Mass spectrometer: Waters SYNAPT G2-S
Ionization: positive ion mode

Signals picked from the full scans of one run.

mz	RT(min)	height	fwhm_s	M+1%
189.091	2.25	1.7e3	49	-
161.096	2.25	1.4e3	32	-
145.064	2.25	1.3e3	69	-
450.135	2.31	2.0e3	25	-
274.108	2.45	9.4e2	69	-
137.096	2.51	2.1e3	24	-
260.091	2.51	1.8e3	53	-
119.086	2.51	1.5e3	70	-
167.107	2.51	1.4e3	29	-
260.128	2.51	7.7e2	49	-
233.080	2.59	2.0e3	53	-
405.172	2.59	1.7e3	17	-
293.137	2.59	1.5e3	37	-
141.091	2.59	1.3e3	25	-
309.130	2.65	1.7e3	40	-
295.152	2.65	1.4e3	21	-
421.109	2.65	1.3e3	65	-
471.180	2.65	1.0e3	40	-
332.112	2.65	7.6e2	32	-
315.140	2.73	2.1e3	37	-
277.105	2.73	1.8e3	13	-
200.071	2.73	1.8e3	28	-
175.112	2.73	1.0e3	50	-
453.172	2.73	1.0e3	45	-
219.138	2.73	6.7e2	61	-
439.156	2.73	6.7e2	20	-
205.048	2.73	5.4e2	48	-
279.089	2.79	1.5e3	37	-
159.080	2.79	8.9e2	40	-
187.076	2.79	5.3e2	20	-
217.122	2.87	1.2e3	24	-
263.127	2.87	7.6e2	40	-
367.135	2.93	2.0e3	24	-
145.102	2.93	1.7e3	57	-
131.086	2.93	1.5e3	74	-
153.066	2.93	1.0e3	40	-
128.062	2.93	1.0e3	32	-
417.114	2.93	9.3e2	40	-
163.112	2.93	9.1e2	53	-
169.085	2.93	9.0e2	20	-
211.108	2.93	8.5e2	15	-
143.085	2.93	8.5e2	53	-
165.071	2.93	7.6e2	28	-
453.131	2.93	6.7e2	37	-
171.116	2.93	5.9e2	20	-
418.115	2.93	4.5e2	28	-
297.130	2.99	2.1e3	37	-
219.101	2.99	2.0e3	37	-
291.118	2.99	7.8e2	28	-
285.076	2.99	6.9e2	57	-
419.090	2.99	6.4e2	25	-
323.144	2.99	5.0e2	48	-
353.120	3.07	1.6e3	37	-
370.129	3.07	1.4e3	28	-
295.150	3.07	1.3e3	24	-
265.119	3.07	1.0e3	37	-
235.133	3.07	9.5e2	53	-
189.127	3.07	4.5e2	68	-
337.162	3.13	1.7e3	25	-
463.120	3.13	1.6e3	17	-
301.073	3.13	1.2e3	37	-
405.114	3.13	1.1e3	49	-
178.086	3.13	1.1e3	45	-
441.137	3.13	1.0e3	37	-
313.107	3.13	9.2e2	21	-
245.079	3.13	8.5e2	48	-
401.140	3.13	8.2e2	65	-
151.111	3.13	4.8e2	65	-
285.114	3.21	1.7e3	16	-
469.167	3.21	1.6e3	21	-
467.151	3.21	9.2e2	25	-
229.085	3.21	5.4e2	65	-
317.104	3.21	4.2e2	33	-
259.058	3.21	4.2e2	28	-
463.156	3.26	2.1e3	28	-
421.145	3.26	1.3e3	28	-
414.267	3.26	7.8e2	65	-
173.097	3.26	5.5e2	37	-
105.034	3.26	4.7e2	64	-
155.106	3.26	4.1e2	48	-
116.951	3.26	3.3e2	51	-
215.106	3.26	3.3e2	23	-
445.166	3.34	2.1e3	40	-
195.101	3.34	1.7e3	20	-
123.081	3.34	1.6e3	32	-
252.123	3.34	1.6e3	28	-
271.151	3.34	7.5e2	15	-
209.131	3.34	6.1e2	28	-
116.975	3.34	4.7e2	145	-
195.064	3.40	1.8e3	33	-
243.064	3.40	1.3e3	37	-
149.023	3.40	8.0e2	25	-
289.106	3.40	7.6e2	32	-
159.080	3.40	7.3e2	43	-
333.130	3.40	6.6e2	36	-
245.117	3.40	3.5e2	28	-
165.054	3.46	1.5e3	28	-
374.253	3.46	1.0e3	41	-
244.097	3.46	8.0e2	28	-
221.154	3.46	6.1e2	25	-
297.165	3.46	5.9e2	64	-
211.131	3.46	5.7e2	25	-
269.136	3.54	1.5e3	28	-
271.203	3.54	1.1e3	41	-
243.120	3.54	8.2e2	28	-
115.965	3.54	7.2e2	88	-
325.159	3.54	3.5e2	20	-
371.164	3.60	6.1e2	23	-
109.101	3.60	4.8e2	68	-
235.168	3.60	4.5e2	28	-
271.093	3.60	4.0e2	48	-
230.143	3.60	3.9e2	33	-
257.117	3.60	2.4e2	33	-
448.252	3.67	1.7e3	20	-
225.124	3.67	9.7e2	76	-
369.115	3.67	9.1e2	48	-
429.238	3.67	3.2e2	32	-
101.940	3.73	4.3e2	148	-
133.101	3.81	1.9e3	15	-
119.049	3.81	1.6e3	52	-
461.105	3.81	1.2e3	15	-
192.948	3.81	3.9e2	56	-
177.032	3.81	3.1e2	28	-
111.968	3.81	3.1e2	33	-
179.917	3.81	2.9e2	56	-
135.992	3.81	2.7e2	40	-
499.118	3.87	2.0e3	16	-
203.107	3.87	1.6e3	15	-
149.096	3.87	1.3e3	16	-
221.116	3.87	1.2e3	20	-
307.151	3.87	1.1e3	15	-
505.129	3.87	9.5e2	15	-
193.050	3.87	6.9e2	56	-
179.069	3.87	6.6e2	40	-
431.133	3.87	5.1e2	32	-
215.016	3.87	5.1e2	36	-
383.129	3.93	2.0e3	15	21
209.927	3.93	3.8e2	56	-
248.130	3.93	3.1e2	44	-
257.081	3.93	2.8e2	20	-
189.091	4.01	2.1e3	25	-
263.090	4.01	1.9e3	36	-
443.153	4.01	1.7e3	20	-
223.095	4.01	1.7e3	20	-
113.986	4.01	1.6e3	12	-
423.126	4.01	1.6e3	36	-
277.103	4.01	8.3e2	20	-
317.117	4.01	4.3e2	56	-
421.110	4.06	1.8e3	13	-
354.227	4.06	1.3e3	20	-
450.174	4.06	1.0e3	36	-
447.124	4.06	3.8e2	36	-
311.146	4.14	1.5e3	36	-
273.074	4.14	1.2e3	21	-
199.180	4.14	1.2e3	28	-
125.986	4.14	1.1e3	274	-
136.931	4.14	7.7e2	36	-
169.086	4.14	7.0e2	31	-
410.148	4.14	6.3e2	44	-
341.156	4.14	4.6e2	64	-
219.137	4.20	4.7e2	25	-
326.195	4.28	2.0e3	15	-
399.161	4.28	1.9e3	20	15
431.130	4.28	1.5e3	12	-
261.112	4.28	1.5e3	31	-
161.059	4.28	1.3e3	40	-
287.088	4.28	1.1e3	15	-
523.252	4.28	4.9e2	33	-
309.171	4.28	3.4e2	28	-
219.063	4.34	8.2e2	28	-
193.132	4.34	7.9e2	28	-
182.057	4.34	7.7e2	20	-
465.136	4.34	5.5e2	20	-
116.951	4.34	5.2e2	48	-
151.922	4.39	1.1e3	43	-
283.115	4.39	8.8e2	33	-
151.112	4.39	4.9e2	61	-
203.143	4.39	4.3e2	84	-
215.127	4.47	1.7e3	16	-
413.141	4.47	9.0e2	23	-
138.055	4.47	5.2e2	28	-
201.127	4.47	3.4e2	59	-
206.087	4.47	2.3e2	44	-
345.148	4.53	2.1e3	25	-
385.145	4.53	2.0e3	25	-
229.156	4.53	1.3e3	21	-
227.144	4.53	1.2e3	20	-
159.118	4.53	1.1e3	32	-
209.115	4.53	9.8e2	13	-
409.141	4.53	6.7e2	32	-
223.132	4.53	6.5e2	20	-
237.110	4.53	6.0e2	56	-
414.272	4.53	5.7e2	33	-
145.063	4.53	4.8e2	20	-
177.127	4.61	1.7e3	28	-
221.077	4.61	1.7e3	25	-
229.086	4.61	1.5e3	44	-
275.127	4.61	1.5e3	25	-
193.121	4.61	1.3e3	21	-
301.161	4.61	1.2e3	25	-
